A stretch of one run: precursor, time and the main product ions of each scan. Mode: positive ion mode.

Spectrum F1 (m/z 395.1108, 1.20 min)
395.110 100
377.099 59
349.111 8
331.111 8
291.967 7
267.082 7
261.141 12
258.041 7
197.030 7
166.983 6

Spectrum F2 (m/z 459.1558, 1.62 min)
459.156 100
457.141 28
443.128 4
442.134 9
400.114 8
396.125 3
385.084 4
384.097 5
310.106 4
283.156 8

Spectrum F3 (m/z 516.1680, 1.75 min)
516.168 100
393.132 21
353.102 65
335.093 22
311.094 53
307.098 45
293.083 52
291.102 41
269.082 14
265.088 27

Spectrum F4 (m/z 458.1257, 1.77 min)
458.126 100
416.118 10
400.094 12
363.075 9
339.109 9
321.073 19
294.082 16
293.081 82
265.085 12
243.068 10

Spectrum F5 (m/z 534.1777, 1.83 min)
354.106 20
353.102 76
335.094 28
311.095 65
307.099 49
294.087 23
293.083 100
291.102 49
269.084 24
265.088 48

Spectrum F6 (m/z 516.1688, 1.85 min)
516.170 100
393.133 27
353.103 90
335.091 25
311.094 67
307.098 51
293.083 72
291.104 51
269.084 19
265.088 39

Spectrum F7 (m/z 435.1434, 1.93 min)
435.142 85
391.119 33
375.124 16
357.113 21
345.108 49
344.102 100
339.106 16
321.112 14
279.101 16
263.071 16

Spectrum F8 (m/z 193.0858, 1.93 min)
138.067 15
135.040 8
110.074 5
105.029 5
92.055 11
91.051 100

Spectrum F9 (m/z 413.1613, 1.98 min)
322.117 10
321.114 44
280.107 16
279.104 84
278.095 36
264.076 20
263.073 100
261.093 18
260.085 14
237.092 16

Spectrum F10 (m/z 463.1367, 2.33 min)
463.138 100
461.110 8
445.132 11
385.075 14
322.125 10
311.096 8
291.103 12
277.090 7
265.084 12
245.082 8

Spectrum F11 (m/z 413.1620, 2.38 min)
322.118 6
321.116 33
280.107 11
279.105 60
278.097 28
264.077 17
263.074 100
261.093 15
260.086 12
237.093 14

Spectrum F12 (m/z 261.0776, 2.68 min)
261.080 50
248.063 4
244.070 18
243.068 100
228.042 14
225.085 4
220.034 5
200.033 8
109.064 6

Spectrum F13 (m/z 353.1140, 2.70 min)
336.100 13
335.098 64
312.094 15
311.094 100
307.104 25
293.084 14
292.074 16
289.090 10
276.104 13
269.082 25

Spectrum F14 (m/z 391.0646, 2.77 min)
391.062 70
375.128 100
345.111 64
331.092 35
330.098 39
327.102 51
317.118 43
312.086 26
309.073 24
291.107 24

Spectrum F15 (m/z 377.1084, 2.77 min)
375.122 100
346.105 7
345.107 30
344.103 93
317.084 6
305.115 7
303.103 6
301.089 22
272.093 8
214.063 24

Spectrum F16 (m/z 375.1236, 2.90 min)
357.112 5
343.092 6
342.090 20
330.099 5
326.090 6
314.095 9
292.106 23
291.103 100
276.081 7
248.088 5

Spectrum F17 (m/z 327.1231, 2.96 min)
307.087 21
306.086 44
279.091 13
278.091 27
270.086 19
269.082 100
267.088 10
265.082 15
264.076 28
263.067 15

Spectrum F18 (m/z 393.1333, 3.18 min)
329.118 11
315.101 11
307.099 15
303.103 24
292.104 15
291.103 100
289.085 25
265.088 45
261.094 12
233.099 14

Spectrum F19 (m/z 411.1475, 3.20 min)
329.119 24
321.115 43
317.119 13
314.096 13
303.105 50
293.120 20
280.107 18
279.105 100
275.108 14
121.064 19

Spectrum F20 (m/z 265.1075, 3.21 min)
265.108 35
262.084 33
260.086 100
232.089 56
207.054 31
202.074 31
198.043 60
189.042 31
178.028 34
98.973 64

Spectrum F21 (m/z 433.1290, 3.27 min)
433.129 7
396.085 7
365.071 9
344.097 28
343.094 100
341.081 7
340.091 20
304.109 7
303.104 30
279.104 13

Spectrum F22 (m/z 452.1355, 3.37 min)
346.115 23
345.113 100
331.096 13
330.090 36
328.107 21
327.104 53
317.109 27
303.103 21
292.106 14
291.104 62

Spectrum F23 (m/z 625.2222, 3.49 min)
623.026 29
622.029 100
540.003 20
306.123 19
305.116 35
304.109 49
303.103 44
289.085 17
277.121 17
275.107 13

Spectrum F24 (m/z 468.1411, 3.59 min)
321.113 54
320.111 24
308.102 21
307.097 82
303.102 54
293.111 25
292.098 21
291.102 100
280.105 27
279.105 67

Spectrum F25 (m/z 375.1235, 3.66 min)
342.090 22
335.089 13
329.110 11
326.091 11
317.083 31
314.092 12
298.099 11
292.106 19
291.101 100
276.079 13

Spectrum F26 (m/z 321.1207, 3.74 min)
305.118 59
292.107 25
291.102 100
290.096 38
281.119 34
277.120 41
276.077 30
275.080 15
262.100 22
248.086 24

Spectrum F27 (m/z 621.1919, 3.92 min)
621.192 37
558.019 30
540.007 72
477.990 27
317.083 53
304.108 30
303.104 100
301.092 94
291.102 54
273.094 55

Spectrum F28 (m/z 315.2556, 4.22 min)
304.075 100
301.087 8
291.101 14
276.078 19
275.073 5
273.093 13
259.076 4
258.070 4
247.074 5
117.053 6

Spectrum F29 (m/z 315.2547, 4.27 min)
304.075 100
301.088 12
291.099 34
289.092 11
287.067 12
276.078 24
273.088 18
260.079 7
248.088 9
245.095 7

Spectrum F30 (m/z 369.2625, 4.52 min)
369.262 100
367.269 4
327.213 4
275.150 13
259.119 4
257.146 7
241.153 4
240.138 4
239.134 13
149.013 5

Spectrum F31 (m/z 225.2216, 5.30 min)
137.135 4
123.120 4
110.103 3
109.100 25
99.080 4
96.083 10
95.082 100
93.068 15
91.050 9

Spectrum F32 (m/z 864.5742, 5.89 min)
864.580 100
396.144 8
367.137 12
366.133 49
354.133 20
337.108 33
336.125 12
319.101 9
318.113 12
291.104 6

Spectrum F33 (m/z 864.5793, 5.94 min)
864.583 100
396.149 7
367.138 9
366.135 42
354.135 17
338.112 5
337.109 26
336.124 11
319.100 7
318.115 10

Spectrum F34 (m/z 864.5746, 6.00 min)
864.581 100
396.145 6
367.141 9
366.135 39
355.137 7
354.135 28
337.110 23
336.123 9
319.102 6
318.112 9

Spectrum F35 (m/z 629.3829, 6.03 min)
629.382 100
548.318 3
375.253 3
344.107 6
343.091 12
332.125 5
328.953 4
306.249 7
303.107 3
291.103 6

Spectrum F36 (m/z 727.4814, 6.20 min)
727.480 100
725.485 9
724.396 10
555.367 8
551.508 7
537.488 7
417.268 6
391.311 7
233.175 6
115.072 9

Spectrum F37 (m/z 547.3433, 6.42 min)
545.383 24
321.111 43
320.107 41
303.105 31
292.107 44
291.104 100
279.103 36
163.109 24
149.060 21
107.049 51

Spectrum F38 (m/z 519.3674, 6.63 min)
517.353 100
516.361 75
515.358 17
495.833 22
183.036 21

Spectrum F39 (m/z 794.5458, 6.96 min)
794.542 100
792.528 8
792.355 12
791.552 10
791.334 7
768.048 7
765.331 6
759.319 7
591.416 7
453.294 9

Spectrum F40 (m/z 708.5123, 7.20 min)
704.218 8
663.450 15
608.393 16
607.391 36
553.334 9
552.328 47
551.326 100
496.269 37
495.263 92
439.204 24

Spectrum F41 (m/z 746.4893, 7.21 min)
663.447 10
608.395 21
607.393 34
552.333 29
551.330 100
505.357 9
496.269 31
495.261 83
439.205 35
403.243 13

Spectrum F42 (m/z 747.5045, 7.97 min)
747.499 24
745.843 5
745.514 7
745.180 11
744.845 9
711.382 13
710.380 21
709.380 100
681.499 2

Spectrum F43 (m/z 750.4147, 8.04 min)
748.010 2
747.512 5
747.261 4
712.386 15
711.387 46
710.390 46
709.388 100
695.353 3
694.360 3
693.362 6

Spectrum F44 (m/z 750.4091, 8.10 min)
747.750 14
747.496 23
747.256 16
736.243 5
735.981 5
712.383 17
711.386 44
710.379 45
709.379 100
693.359 5

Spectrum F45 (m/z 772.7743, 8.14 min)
772.768 100
771.121 47
770.923 33
770.720 10
770.531 15
770.004 8
769.517 6
762.319 7
762.109 6
562.375 6

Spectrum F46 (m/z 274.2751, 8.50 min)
274.279 100
257.262 4
256.267 21
255.276 5
106.087 5

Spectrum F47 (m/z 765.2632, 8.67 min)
765.263 100
763.138 6
762.876 9
762.698 7
762.520 12
762.320 30
762.118 21
761.919 11
753.503 12
753.318 6

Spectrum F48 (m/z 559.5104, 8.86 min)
559.507 100
557.411 1
557.248 3
515.321 3
499.212 2

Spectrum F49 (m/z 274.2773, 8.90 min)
274.274 100
256.262 24
106.085 5

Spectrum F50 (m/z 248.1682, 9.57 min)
166.112 3
165.114 3
149.096 2
148.083 18
125.086 10
124.083 100
108.065 2
107.058 20

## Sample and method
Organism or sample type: Streptomyces sp. QL37
MS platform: microTOF LC
Preparation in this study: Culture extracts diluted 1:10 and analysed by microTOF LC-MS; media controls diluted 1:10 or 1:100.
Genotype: knockout of lugS
Medium: minimal medium (MM)
Title: Streptomyces species QL37 standards
MassIVE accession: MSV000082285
